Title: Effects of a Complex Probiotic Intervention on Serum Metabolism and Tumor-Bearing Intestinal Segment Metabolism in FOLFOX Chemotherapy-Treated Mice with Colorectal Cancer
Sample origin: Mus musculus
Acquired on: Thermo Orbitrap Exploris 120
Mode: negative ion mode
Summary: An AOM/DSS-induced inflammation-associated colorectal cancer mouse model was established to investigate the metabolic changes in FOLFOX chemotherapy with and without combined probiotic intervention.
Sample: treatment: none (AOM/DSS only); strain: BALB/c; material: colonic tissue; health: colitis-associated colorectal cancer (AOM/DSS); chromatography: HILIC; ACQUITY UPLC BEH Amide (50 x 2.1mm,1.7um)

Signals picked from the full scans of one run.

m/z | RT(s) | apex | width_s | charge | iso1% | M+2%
593.893 | 203 | 1.2e5 | 7 | - | - | -
487.929 | 203 | 1.2e5 | 11 | - | - | -
631.431 | 203 | 1.2e5 | 9 | - | - | -
144.975 | 203 | 1.1e5 | 11 | - | - | -
664.417 | 203 | 1.0e5 | 10 | - | - | -
834.843 | 203 | 9.0e4 | 9 | - | - | -
484.466 | 203 | 9.0e4 | 7 | - | - | -
850.872 | 203 | 8.9e4 | 7 | - | - | -
777.900 | 203 | 8.2e4 | 4 | - | - | -
748.882 | 203 | 8.0e4 | 4 | - | - | -
286.973 | 204 | 6.6e5 | 14 | - | - | -
220.118 | 204 | 4.3e5 | 3 | - | - | -
141.028 | 204 | 2.1e5 | 9 | - | - | -
578.449 | 204 | 1.6e5 | 11 | - | - | -
131.046 | 204 | 1.5e5 | 3 | - | - | -
908.914 | 204 | 1.5e5 | 12 | - | - | -
494.993 | 204 | 1.4e5 | 12 | - | - | -
652.925 | 204 | 1.3e5 | 10 | - | - | -
534.986 | 204 | 7.9e4 | 10 | - | - | -
776.427 | 204 | 7.8e4 | 11 | - | - | -
129.019 | 205 | 4.7e5 | 4 | - | - | -
204.970 | 205 | 4.4e5 | 13 | - | - | -
720.949 | 205 | 4.3e5 | 13 | - | - | -
599.454 | 205 | 2.4e5 | 11 | 2 | 87 | -
85.029 | 205 | 1.9e5 | 4 | - | - | -
525.467 | 205 | 1.5e5 | 11 | - | - | -
740.973 | 205 | 1.4e5 | 12 | - | - | -
316.042 | 205 | 1.3e5 | 6 | - | - | -
216.051 | 205 | 1.2e5 | 6 | - | - | -
623.415 | 205 | 1.2e5 | 10 | - | - | -
981.807 | 205 | 8.8e4 | 8 | - | - | -
713.435 | 205 | 8.7e4 | 5 | - | - | -
789.887 | 205 | 8.6e4 | 3 | - | - | -
706.404 | 205 | 8.3e4 | 10 | - | - | -
121.029 | 205 | 9.1e5 | 3 | - | - | -
100.985 | 205 | 1.9e5 | 17 | - | - | -
259.129 | 205 | 1.8e5 | 4 | - | - | -
652.436 | 205 | 1.6e5 | 11 | - | - | -
682.443 | 205 | 1.5e5 | 11 | - | - | -
594.959 | 205 | 1.3e5 | 11 | - | - | -
